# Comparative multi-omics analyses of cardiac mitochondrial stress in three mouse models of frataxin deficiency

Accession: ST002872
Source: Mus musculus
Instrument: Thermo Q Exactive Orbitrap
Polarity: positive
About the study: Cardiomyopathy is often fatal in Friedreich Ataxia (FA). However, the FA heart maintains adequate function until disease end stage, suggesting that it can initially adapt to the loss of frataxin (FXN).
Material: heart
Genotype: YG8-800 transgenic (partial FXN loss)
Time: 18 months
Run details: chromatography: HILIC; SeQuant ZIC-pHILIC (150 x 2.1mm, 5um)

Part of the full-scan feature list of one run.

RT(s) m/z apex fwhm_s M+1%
760 256.927 2.5e4 12 -
760 631.065 2.5e4 10 -
762 140.011 4.6e5 12 -
762 112.050 2.7e5 14 -
762 180.086 2.6e5 11 -
762 239.139 2.5e5 120 -
762 196.961 1.4e5 10 -
762 146.027 9.0e4 11 -
762 123.044 4.1e4 11 -
762 266.159 3.6e4 25 -
762 218.943 2.9e4 32 -
763 98.984 3.0e5 12 -
763 336.893 2.2e5 30 -
763 145.049 8.6e4 12 -
763 359.013 5.5e4 11 -
763 120.966 3.9e4 19 -
763 228.123 3.5e4 62 -
763 414.896 2.7e4 28 -
763 409.941 2.5e4 10 -
764 116.011 3.7e5 11 -
764 438.841 2.4e5 32 -
764 480.935 1.2e5 12 -
764 584.088 9.3e4 10 -
764 353.920 8.1e4 33 -
764 497.962 7.2e4 20 -
764 470.143 3.0e4 16 -
764 578.911 2.8e4 6 -
764 573.819 2.7e4 10 -
765 144.982 4.4e5 48 -
765 600.893 4.2e4 15 -
765 402.055 4.2e4 20 -
765 302.993 3.7e4 11 -
765 689.068 2.7e4 23 -
767 260.052 3.2e5 15 8
767 146.980 2.3e5 47 -
767 262.139 2.0e5 10 12
767 263.052 1.6e5 11 -
767 242.042 1.6e5 11 -
767 224.031 1.5e5 10 -
767 382.959 9.8e4 13 -
767 407.088 7.4e4 14 27
767 710.047 5.4e4 25 -
767 265.008 4.3e4 14 -
767 240.142 3.5e4 38 -
767 366.999 3.3e4 14 -
767 212.080 2.8e4 11 -
767 248.031 2.5e4 13 -
768 207.005 4.6e5 11 7
768 285.034 3.2e4 8 -
768 191.102 2.9e4 8 -
769 225.015 2.9e5 19 7
769 298.992 9.5e4 18 -
769 290.145 6.8e4 11 -
769 399.985 6.4e4 13 -
769 320.019 6.1e4 10 -
769 404.941 4.7e4 15 -
769 485.044 4.1e4 8 -
769 324.974 3.6e4 9 -
769 81.033 3.3e4 10 -
769 540.833 2.9e4 25 -
770 291.129 3.3e5 10 9
770 206.066 7.9e4 11 -
770 503.055 7.3e4 11 -
770 276.107 5.7e4 14 -
770 269.116 2.8e4 6 -
772 305.000 1.0e5 20 -
772 545.012 5.3e4 14 -
772 566.994 4.6e4 11 -
772 289.114 2.8e4 18 -
773 521.066 1.8e5 18 16
773 543.048 1.4e5 18 -
773 502.917 5.6e4 23 -
773 284.052 4.8e4 16 -
773 366.080 3.5e4 16 -
773 565.030 3.4e4 14 -
773 631.115 3.1e4 6 -
774 301.152 3.1e5 13 12
774 284.694 2.5e4 19 -
775 127.039 6.5e4 24 -
775 266.042 6.0e4 11 -
775 364.100 3.4e4 16 -
775 358.593 3.0e4 20 -
775 494.106 2.9e4 14 -
777 133.074 1.7e5 74 -
777 132.082 1.3e5 65 12
777 402.977 1.1e5 15 -
777 132.081 9.2e4 48 17
777 168.077 3.0e4 221 -
778 151.625 8.7e4 17 -
778 716.179 8.4e4 18 25
779 243.074 2.0e5 22 -
779 631.148 7.5e4 13 23
779 219.005 5.9e4 10 -
779 195.003 3.2e4 47 -
779 237.015 3.1e4 10 -
781 273.036 7.8e4 12 -
781 313.029 5.0e4 10 -
782 126.022 4.2e5 48 -
782 103.086 1.5e5 172 -
782 76.076 3.5e4 99 -
783 484.604 5.6e4 12 -
783 148.004 5.5e4 21 -
783 265.055 4.0e4 21 -
784 416.872 1.4e5 38 -
784 460.823 6.4e4 27 -
784 370.052 4.9e4 32 -
784 338.901 4.0e4 26 -
786 125.071 4.3e5 419 -
786 358.875 1.3e5 23 -
786 427.094 9.3e4 10 -
786 414.883 4.6e4 39 -
786 305.080 4.0e4 14 -
786 145.097 3.5e4 225 -
787 240.924 1.3e5 24 -
787 438.854 6.0e4 18 -
787 158.922 3.8e4 23 -
788 142.948 2.5e5 24 -
788 380.857 7.9e4 21 -
788 183.974 7.6e4 26 -
788 330.072 7.3e4 33 -
788 193.002 2.7e4 81 -
790 360.883 3.4e4 19 -
791 478.834 3.6e4 18 -
791 278.909 3.5e4 15 -
791 188.115 2.9e4 9 -
792 688.137 1.2e5 13 20
792 262.906 1.1e5 19 -
792 460.837 3.9e4 18 -
792 198.027 2.5e4 6 -
793 164.930 3.5e4 19 -
793 360.139 2.5e4 19 -
795 159.076 4.8e4 14 -
795 375.223 3.5e4 11 -
796 255.097 2.3e5 29 13
796 205.082 7.1e4 14 -
796 178.992 6.5e4 10 -
796 332.074 5.8e4 14 -
796 261.120 3.1e4 11 -
796 130.061 2.7e4 77 -
796 284.098 2.5e4 59 -
797 257.149 4.7e4 125 -
798 386.046 3.7e5 13 10
798 267.171 8.9e4 409 -
798 241.154 6.6e4 224 -
798 212.105 5.6e4 39 -
798 506.005 3.9e4 9 -
798 214.646 2.9e4 14 -
798 424.959 2.5e4 20 -
800 402.977 1.0e5 23 -
800 185.128 7.1e4 14 -
800 209.128 3.8e4 14 -
800 440.962 3.1e4 10 -
801 369.249 1.5e5 23 17
802 366.096 8.9e4 11 -
802 727.122 6.9e4 10 -
802 668.058 3.3e4 9 -
802 113.046 2.8e4 46 -
802 575.152 2.5e4 11 -
803 624.094 3.8e5 10 17
803 646.076 1.4e5 11 19
803 884.124 5.4e4 9 -
803 906.106 3.7e4 9 -
803 930.120 3.5e4 8 -
803 153.041 3.1e4 10 -
803 688.065 2.6e4 18 -
803 171.005 2.6e4 15 -
805 584.088 4.6e5 13 16
805 98.984 2.9e5 11 -
805 494.106 5.9e4 16 -
805 168.065 5.9e4 18 -
805 302.063 5.0e4 11 -
805 849.073 5.0e4 11 -
805 825.059 4.3e4 10 -
806 140.011 3.7e5 11 -
806 284.052 2.3e5 11 12
806 260.053 2.2e5 11 -
806 266.042 1.4e5 13 -
806 781.095 1.1e5 8 24
806 565.030 8.9e4 14 -
806 298.992 8.8e4 16 -
806 109.028 7.8e4 11 -
806 242.042 7.6e4 11 -
806 803.077 7.4e4 10 -
806 503.056 7.0e4 10 -
806 827.091 5.4e4 9 -
806 472.124 3.9e4 14 -
806 248.031 3.0e4 10 -
806 140.995 2.5e4 5 -
807 665.038 7.3e4 13 30
807 364.099 6.5e4 13 -
807 189.150 3.1e4 11 -
807 844.117 2.5e4 6 -
809 359.084 7.7e4 11 -
809 589.043 6.9e4 19 -
809 538.081 5.7e4 13 -
809 567.061 3.1e4 10 -
809 190.157 3.0e4 13 -
810 305.000 1.1e5 21 -
810 768.032 8.8e4 10 -
810 298.187 5.6e4 19 -
